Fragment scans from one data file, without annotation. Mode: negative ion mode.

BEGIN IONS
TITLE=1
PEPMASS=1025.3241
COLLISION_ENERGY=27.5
85.0294 6
93.0345 2
191.0560 100
353.0874 23
END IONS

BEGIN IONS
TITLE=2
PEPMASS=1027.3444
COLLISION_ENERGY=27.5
106.0424 5
122.0374 19
135.0452 2
136.0167 3
191.0560 2
257.1183 31
273.1131 100
477.1763 19
END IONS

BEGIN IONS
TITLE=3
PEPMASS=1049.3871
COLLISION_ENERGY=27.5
106.0424 24
150.0322 3
161.0972 43
205.0869 100
293.0878 5
499.1820 19
END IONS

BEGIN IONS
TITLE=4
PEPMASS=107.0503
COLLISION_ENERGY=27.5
66.9024 1
98.2279 1
107.0503 100
END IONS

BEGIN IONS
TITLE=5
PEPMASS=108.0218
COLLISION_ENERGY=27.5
59.0094 2
77.0476 2
80.0267 6
81.0346 3
90.9443 2
108.0217 100
END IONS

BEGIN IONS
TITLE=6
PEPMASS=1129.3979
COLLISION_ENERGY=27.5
151.0036 6
178.9986 3
243.0297 4
255.0297 15
271.0246 30
300.0273 57
301.0351 22
609.1454 100
END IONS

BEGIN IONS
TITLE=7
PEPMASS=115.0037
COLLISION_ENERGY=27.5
54.1312 3
70.5173 5
71.0138 100
72.8924 3
104.4628 2
115.0038 14
END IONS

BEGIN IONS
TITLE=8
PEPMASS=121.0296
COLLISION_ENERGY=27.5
54.2439 2
60.3018 2
64.6239 2
69.1221 14
94.0296 5
99.3500 2
113.4990 2
121.0295 100
END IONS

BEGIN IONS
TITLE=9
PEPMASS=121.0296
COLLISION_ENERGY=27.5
50.5403 4
65.0263 4
67.2628 4
69.3717 17
98.2271 6
121.0296 100
END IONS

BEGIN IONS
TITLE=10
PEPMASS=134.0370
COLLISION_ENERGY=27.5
70.2529 9
106.0428 6
107.0503 4
120.3459 4
134.0377 100
END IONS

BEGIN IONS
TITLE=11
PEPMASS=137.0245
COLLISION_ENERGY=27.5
93.0346 100
94.0379 5
99.9258 3
108.0217 2
137.0246 16
END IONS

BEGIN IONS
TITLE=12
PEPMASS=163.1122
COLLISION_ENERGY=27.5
104.9594 3
116.9213 3
118.9924 7
163.1128 100
END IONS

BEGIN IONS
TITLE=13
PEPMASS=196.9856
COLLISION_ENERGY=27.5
85.0294 5
87.0450 4
94.8992 2
102.9439 5
111.0078 2
112.0168 4
140.0109 2
152.9956 3
166.9766 2
196.9857 100
END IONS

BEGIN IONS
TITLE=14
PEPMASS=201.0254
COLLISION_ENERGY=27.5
59.0138 100
157.0356 6
159.0148 2
201.0256 14
END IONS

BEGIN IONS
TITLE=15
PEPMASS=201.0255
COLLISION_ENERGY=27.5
59.0138 100
157.0357 5
159.0145 2
201.0255 14
END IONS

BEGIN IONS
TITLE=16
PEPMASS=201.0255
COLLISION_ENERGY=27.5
59.0138 100
139.0404 2
157.0356 6
159.0147 3
201.0253 17
END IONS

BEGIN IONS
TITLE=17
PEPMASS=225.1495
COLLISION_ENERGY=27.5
59.0138 100
225.1495 25
END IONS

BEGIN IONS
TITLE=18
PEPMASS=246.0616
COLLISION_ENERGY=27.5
69.1014 64
84.0090 100
98.9107 75
153.1696 70
188.1994 80
235.0632 73
END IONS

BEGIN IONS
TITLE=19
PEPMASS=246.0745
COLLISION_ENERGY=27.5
59.0138 2
72.0091 12
147.0452 38
164.0716 100
165.0756 2
246.0746 4
END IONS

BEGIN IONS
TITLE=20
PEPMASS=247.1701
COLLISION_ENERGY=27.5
220.1714 1
247.1701 100
END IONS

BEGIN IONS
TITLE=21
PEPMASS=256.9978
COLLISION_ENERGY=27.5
85.0294 5
90.9714 2
132.9819 8
158.9975 5
160.9769 6
170.9980 2
174.9924 6
186.9924 8
198.9924 2
201.0081 100
203.0237 37
213.0083 7
256.9979 66
END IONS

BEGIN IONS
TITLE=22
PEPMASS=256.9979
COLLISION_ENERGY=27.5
85.0295 5
115.0399 10
126.9887 8
132.9819 8
159.0295 7
160.9768 7
174.9921 7
186.9922 8
196.9947 8
197.0308 7
201.0081 100
203.0237 42
213.0081 7
256.9977 73
END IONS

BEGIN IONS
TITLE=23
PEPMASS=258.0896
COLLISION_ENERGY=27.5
93.0346 13
121.0296 100
122.0329 2
258.0896 43
END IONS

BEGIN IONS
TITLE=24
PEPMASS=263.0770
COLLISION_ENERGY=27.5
59.0138 100
69.1786 3
END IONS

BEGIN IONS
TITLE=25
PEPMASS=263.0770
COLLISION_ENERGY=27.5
59.0138 100
END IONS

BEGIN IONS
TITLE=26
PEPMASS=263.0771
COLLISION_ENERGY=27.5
59.0138 100
END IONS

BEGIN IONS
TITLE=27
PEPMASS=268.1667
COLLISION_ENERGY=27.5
63.9625 32
72.9927 33
74.9910 22
120.0127 34
122.1338 22
135.9836 100
136.9909 30
151.0035 39
152.0076 43
END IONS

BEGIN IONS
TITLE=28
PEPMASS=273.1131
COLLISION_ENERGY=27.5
92.0507 26
107.0501 3
121.0293 4
122.0375 24
123.0094 3
136.0169 8
137.0243 33
152.0481 4
243.0663 81
243.1027 3
244.1106 18
258.0900 84
259.0922 4
273.1153 100
END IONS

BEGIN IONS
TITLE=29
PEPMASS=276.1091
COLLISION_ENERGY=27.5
55.9744 54
71.0598 57
98.9959 51
104.1356 48
114.1419 49
114.8933 46
131.9272 51
152.9173 96
194.9276 100
218.7469 52
233.1048 83
247.1385 47
END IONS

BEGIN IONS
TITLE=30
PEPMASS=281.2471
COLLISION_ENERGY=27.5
59.0137 1
61.9882 1
116.9286 2
164.0481 1
164.9830 1
209.1542 1
281.2485 100
END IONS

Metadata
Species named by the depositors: Stemona japonica
MS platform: Q Exactive
Title: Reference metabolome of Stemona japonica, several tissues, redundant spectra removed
